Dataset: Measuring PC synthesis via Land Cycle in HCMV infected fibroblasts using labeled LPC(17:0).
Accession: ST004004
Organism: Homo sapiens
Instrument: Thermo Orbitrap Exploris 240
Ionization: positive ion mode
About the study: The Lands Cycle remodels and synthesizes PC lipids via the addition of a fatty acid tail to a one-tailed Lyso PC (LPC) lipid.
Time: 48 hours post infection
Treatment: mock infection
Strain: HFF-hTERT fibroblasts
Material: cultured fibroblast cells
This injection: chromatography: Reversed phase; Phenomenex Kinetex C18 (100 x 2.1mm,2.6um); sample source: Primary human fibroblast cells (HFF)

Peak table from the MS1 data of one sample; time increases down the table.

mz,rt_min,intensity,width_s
768.6706,9.32,7.3e4,15
730.5739,9.32,7.2e4,6
698.6416,9.33,4.0e5,4
605.5479,9.33,2.7e5,4
777.7798,9.33,2.3e5,4
454.3970,9.33,2.3e5,7
583.5658,9.33,2.0e5,4
879.7018,9.33,6.2e4,16
691.5266,9.34,3.2e5,6
843.7304,9.34,2.6e5,16
565.5552,9.34,2.5e5,4
752.6754,9.34,2.3e5,5
697.6078,9.34,2.0e5,5
896.7092,9.34,1.6e5,17
684.6855,9.34,1.2e5,4
863.7249,9.34,8.7e4,17
794.6858,9.34,6.8e4,10
327.2893,9.34,6.6e4,3
902.7427,9.34,5.3e4,5
828.6832,9.36,1.1e5,18
653.5714,9.36,1.1e5,6
705.5165,9.37,2.2e5,5
1300.1225,9.37,1.7e5,3
784.5354,9.37,1.1e5,3
743.5401,9.37,1.0e5,6
853.6865,9.37,9.1e4,19
735.5716,9.37,8.1e4,8
620.5610,9.37,7.6e4,3
302.3052,9.37,4.9e4,18
715.5451,9.38,3.8e5,5
770.7025,9.38,3.7e5,4
698.6646,9.38,3.4e5,5
669.6135,9.38,3.1e5,5
724.6807,9.38,2.9e5,4
625.5759,9.38,2.4e5,4
784.7180,9.38,2.1e5,5
686.6087,9.38,2.0e5,5
732.5354,9.38,1.6e5,5
1037.8346,9.38,1.5e5,4
691.5641,9.38,1.4e5,6
656.6183,9.38,1.2e5,4
709.5282,9.38,1.2e5,3
777.5152,9.38,1.2e5,4
878.6987,9.38,1.1e5,17
783.5324,9.38,9.5e4,5
769.7063,9.38,8.9e4,4
762.5416,9.38,6.8e4,3
812.7497,9.38,6.0e4,3
402.2083,9.38,5.8e4,67
371.3155,9.40,6.4e4,21
703.5741,9.40,5.4e4,7
846.2911,9.41,4.9e5,4
858.6937,9.41,1.0e5,19
897.7123,9.41,7.5e4,18
890.7434,9.41,6.9e4,17
739.5462,9.41,6.8e4,3
816.6835,9.41,5.8e4,16
724.5267,9.41,5.1e4,5
634.6493,9.43,3.3e5,5
960.7013,9.43,7.6e4,6
674.6416,9.44,3.5e5,4
753.7800,9.44,1.6e5,4
928.7584,9.44,6.5e4,19
779.7757,9.44,5.6e4,3
736.6597,9.45,6.8e4,5
884.7093,9.47,1.4e5,20
678.6756,9.48,1.6e5,5
822.6725,9.48,6.4e4,21
660.6652,9.48,6.3e4,3
702.5432,9.49,5.0e4,7
686.6418,9.51,4.2e5,4
765.7800,9.51,2.1e5,5
696.6133,9.51,1.4e5,8
924.7014,9.51,5.3e4,5
791.7758,9.51,5.2e4,3
980.2769,9.52,4.4e5,4
712.6578,9.54,6.4e4,5
690.6754,9.55,1.2e5,5
672.6652,9.55,8.5e4,4
889.7407,9.55,6.5e4,21
768.7069,9.58,3.3e5,6
740.6758,9.58,3.3e5,7
780.7069,9.58,9.4e4,10
719.5581,9.58,9.4e4,5
771.5715,9.58,6.4e4,4
619.5635,9.58,5.5e4,3
725.6389,9.58,5.2e4,4
509.4564,9.59,2.6e5,6
537.4878,9.59,1.6e5,5
880.7144,9.59,6.6e4,21
831.7031,9.59,5.3e4,21
856.7226,9.60,5.8e4,4
854.6993,9.62,8.3e4,18
873.7125,9.62,6.6e4,25
699.5956,9.63,6.8e4,7
974.7174,9.63,6.6e4,6
830.6989,9.64,9.5e4,22
666.6758,9.66,5.1e5,4
688.6573,9.66,1.2e5,4
904.7590,9.66,7.4e4,14
